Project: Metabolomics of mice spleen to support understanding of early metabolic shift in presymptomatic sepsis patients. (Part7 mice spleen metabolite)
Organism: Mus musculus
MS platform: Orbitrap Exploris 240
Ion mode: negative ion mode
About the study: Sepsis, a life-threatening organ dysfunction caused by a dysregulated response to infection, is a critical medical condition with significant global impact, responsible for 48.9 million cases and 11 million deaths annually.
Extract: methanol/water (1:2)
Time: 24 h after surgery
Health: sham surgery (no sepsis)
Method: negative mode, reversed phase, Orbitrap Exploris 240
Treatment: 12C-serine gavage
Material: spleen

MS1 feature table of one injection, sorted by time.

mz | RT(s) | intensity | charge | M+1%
487.234 | 296 | 3.9e5 | 2 | 46
361.961 | 296 | 3.1e5 | - | -
273.073 | 296 | 2.6e5 | - | -
466.279 | 296 | 1.8e5 | - | -
265.041 | 296 | 1.4e5 | - | -
815.428 | 296 | 1.4e5 | 2 | 83
290.063 | 296 | 9.5e4 | - | -
363.958 | 296 | 9.2e4 | - | -
396.026 | 297 | 3.4e5 | - | -
357.251 | 297 | 2.2e5 | 1 | 15
385.997 | 297 | 2.2e5 | 1 | 13
409.257 | 297 | 2.0e5 | - | -
523.250 | 297 | 1.9e5 | - | -
445.234 | 297 | 1.8e5 | - | -
639.304 | 297 | 1.5e5 | - | -
455.263 | 297 | 1.3e5 | - | -
301.152 | 297 | 1.2e5 | - | -
375.969 | 297 | 1.2e5 | - | -
472.253 | 297 | 9.7e4 | - | -
516.268 | 297 | 9.2e4 | - | -
726.252 | 297 | 8.5e4 | - | -
810.376 | 297 | 8.2e4 | - | -
69.593 | 297 | 8.1e4 | - | -
377.966 | 297 | 7.1e4 | - | -
155.874 | 298 | 1.8e5 | - | -
157.872 | 298 | 1.2e5 | - | -
231.871 | 298 | 8.0e4 | - | -
359.157 | 298 | 6.6e4 | - | -
92.920 | 298 | 6.0e4 | - | -
420.225 | 298 | 2.4e5 | 1 | 26
136.910 | 298 | 2.4e5 | - | -
180.900 | 298 | 2.3e5 | - | -
336.859 | 298 | 2.3e5 | 1 | 12
239.903 | 298 | 2.2e5 | - | -
126.881 | 298 | 2.2e5 | - | -
326.830 | 298 | 8.3e4 | - | -
257.914 | 298 | 8.3e4 | - | -
349.868 | 298 | 7.2e4 | - | -
247.963 | 298 | 6.7e4 | - | -
182.897 | 298 | 6.1e4 | - | -
193.877 | 298 | 6.0e4 | - | -
766.386 | 299 | 2.4e5 | 1 | 33
695.421 | 299 | 2.3e5 | 2 | 86
723.932 | 299 | 1.8e5 | 2 | 100
718.424 | 299 | 1.2e5 | - | -
908.460 | 299 | 9.1e4 | 2 | 86
358.173 | 299 | 9.0e4 | - | -
478.279 | 299 | 7.2e4 | - | -
371.982 | 300 | 3.1e5 | 1 | 16
326.984 | 300 | 3.0e5 | - | -
337.012 | 300 | 2.9e5 | - | -
361.953 | 300 | 2.2e5 | - | -
351.081 | 300 | 1.8e5 | - | -
363.950 | 300 | 1.3e5 | - | -
251.053 | 300 | 1.1e5 | - | -
372.139 | 300 | 9.8e4 | - | -
259.070 | 300 | 7.1e4 | - | -
353.057 | 300 | 7.0e4 | - | -
383.114 | 300 | 6.9e4 | - | -
304.151 | 300 | 6.6e4 | - | -
332.146 | 300 | 6.5e4 | - | -
258.146 | 300 | 4.1e5 | - | -
439.220 | 300 | 2.9e5 | - | -
334.081 | 300 | 2.9e5 | - | -
325.989 | 300 | 2.4e5 | - | -
524.284 | 300 | 2.3e5 | 1 | 22
528.109 | 300 | 2.0e5 | - | -
327.986 | 300 | 1.8e5 | - | -
291.021 | 300 | 1.4e5 | - | -
326.997 | 300 | 1.2e5 | - | -
434.085 | 300 | 1.1e5 | - | -
301.049 | 300 | 1.1e5 | - | -
288.157 | 300 | 1.1e5 | - | -
290.013 | 300 | 8.3e4 | - | -
317.094 | 300 | 7.8e4 | - | -
336.018 | 301 | 5.6e5 | - | -
280.107 | 301 | 2.8e5 | - | -
386.113 | 301 | 2.0e5 | - | -
338.015 | 301 | 1.9e5 | - | -
300.041 | 301 | 1.7e5 | - | -
496.241 | 301 | 1.4e5 | - | -
374.012 | 301 | 1.0e5 | - | -
282.104 | 301 | 1.0e5 | - | -
400.182 | 301 | 8.8e4 | - | -
385.106 | 301 | 6.5e4 | - | -
439.195 | 302 | 2.9e5 | - | -
324.168 | 302 | 2.6e5 | - | -
290.136 | 302 | 1.9e5 | - | -
245.096 | 302 | 1.6e5 | - | -
385.257 | 302 | 1.2e5 | - | -
358.047 | 302 | 1.1e5 | - | -
345.214 | 302 | 8.8e4 | - | -
348.018 | 302 | 8.3e4 | - | -
205.035 | 303 | 1.0e5 | - | -
469.205 | 303 | 7.4e4 | - | -
368.194 | 303 | 6.3e4 | - | -
357.226 | 303 | 6.0e4 | - | -
803.236 | 304 | 4.5e5 | - | -
413.004 | 304 | 4.4e5 | 1 | 14
589.073 | 304 | 2.7e5 | - | -
571.131 | 304 | 2.5e5 | - | -
135.032 | 304 | 2.2e5 | - | -
649.147 | 304 | 2.1e5 | - | -
557.137 | 304 | 1.9e5 | - | -
335.061 | 304 | 1.6e5 | - | -
635.079 | 304 | 1.6e5 | - | -
588.254 | 304 | 1.6e5 | - | -
326.057 | 304 | 1.4e5 | - | -
366.998 | 304 | 1.3e5 | - | -
588.066 | 304 | 1.1e5 | - | -
431.063 | 304 | 8.7e4 | - | -
408.002 | 304 | 8.1e4 | - | -
505.171 | 304 | 6.8e4 | - | -
135.029 | 304 | 6.2e4 | - | -
397.032 | 304 | 6.1e4 | - | -
411.996 | 304 | 4.9e5 | - | -
391.938 | 304 | 4.1e5 | 1 | 16
383.042 | 304 | 1.0e5 | - | -
360.071 | 304 | 9.4e4 | - | -
512.929 | 304 | 8.4e4 | - | -
429.912 | 304 | 5.9e4 | - | -
466.923 | 304 | 5.8e4 | - | -
401.967 | 305 | 2.6e5 | 1 | 25
427.915 | 305 | 8.5e4 | - | -
415.231 | 305 | 8.1e4 | - | -
272.162 | 305 | 4.3e5 | 1 | 12
400.257 | 305 | 1.2e5 | - | -
386.155 | 305 | 1.2e5 | - | -
288.120 | 305 | 9.7e4 | - | -
679.081 | 305 | 8.8e4 | - | -
851.512 | 305 | 6.5e4 | - | -
125.873 | 306 | 2.1e5 | - | -
100.934 | 306 | 1.9e5 | - | -
943.979 | 306 | 1.5e5 | 2 | 90
357.251 | 306 | 1.4e5 | - | -
332.194 | 306 | 8.6e4 | - | -
345.080 | 307 | 2.5e5 | - | -
486.221 | 307 | 2.5e5 | 1 | 24
427.007 | 307 | 1.4e5 | - | -
318.061 | 307 | 1.3e5 | - | -
406.950 | 307 | 9.3e4 | - | -
428.015 | 307 | 8.4e4 | - | -
416.978 | 307 | 6.6e4 | - | -
332.032 | 308 | 2.3e5 | - | -
322.003 | 308 | 1.7e5 | - | -
311.974 | 308 | 1.4e5 | - | -
190.018 | 308 | 1.4e5 | - | -
313.971 | 308 | 1.0e5 | - | -
594.254 | 308 | 9.7e4 | - | -
484.218 | 308 | 9.2e4 | - | -
382.010 | 308 | 8.3e4 | - | -
112.040 | 308 | 6.7e4 | - | -
329.183 | 308 | 6.5e4 | - | -
502.174 | 308 | 5.1e5 | - | -
327.986 | 308 | 3.8e5 | - | -
291.021 | 308 | 2.3e5 | - | -
300.042 | 308 | 2.3e5 | - | -
494.141 | 308 | 2.3e5 | - | -
301.050 | 308 | 2.1e5 | - | -
478.129 | 308 | 2.0e5 | - | -
554.222 | 308 | 2.0e5 | - | -
326.998 | 308 | 1.8e5 | - | -
290.013 | 308 | 1.3e5 | - | -
317.094 | 308 | 1.1e5 | - | -
344.052 | 308 | 1.1e5 | - | -
328.994 | 308 | 1.1e5 | - | -
414.034 | 308 | 9.1e4 | - | -
334.023 | 308 | 7.3e4 | - | -
348.995 | 308 | 6.2e4 | - | -
269.112 | 308 | 6.1e4 | - | -
342.053 | 308 | 6.1e4 | - | -
237.088 | 309 | 4.2e5 | 1 | 10
309.113 | 309 | 1.4e5 | - | -
385.257 | 309 | 1.4e5 | - | -
332.147 | 309 | 1.2e5 | - | -
359.024 | 309 | 6.3e4 | - | -
294.110 | 310 | 4.1e5 | - | -
376.066 | 310 | 2.8e5 | 1 | 13
215.868 | 310 | 2.7e5 | - | -
227.894 | 310 | 2.0e5 | - | -
127.870 | 310 | 1.5e5 | - | -
423.037 | 310 | 1.5e5 | - | -
413.008 | 310 | 1.1e5 | - | -
211.918 | 310 | 1.0e5 | - | -
378.040 | 310 | 9.9e4 | - | -
402.979 | 310 | 9.2e4 | - | -
483.221 | 310 | 8.1e4 | - | -
375.189 | 310 | 7.9e4 | - | -
339.838 | 310 | 7.2e4 | - | -
326.830 | 310 | 6.8e4 | - | -
536.113 | 310 | 6.1e4 | - | -
273.065 | 310 | 5.9e4 | - | -
258.916 | 310 | 5.7e4 | - | -
219.845 | 310 | 1.2e5 | - | -
221.842 | 310 | 7.8e4 | - | -
303.084 | 310 | 7.8e4 | - | -
185.845 | 310 | 7.7e4 | - | -
205.840 | 310 | 7.1e4 | - | -
465.211 | 311 | 1.6e5 | 1 | 19
255.822 | 311 | 6.1e4 | - | -
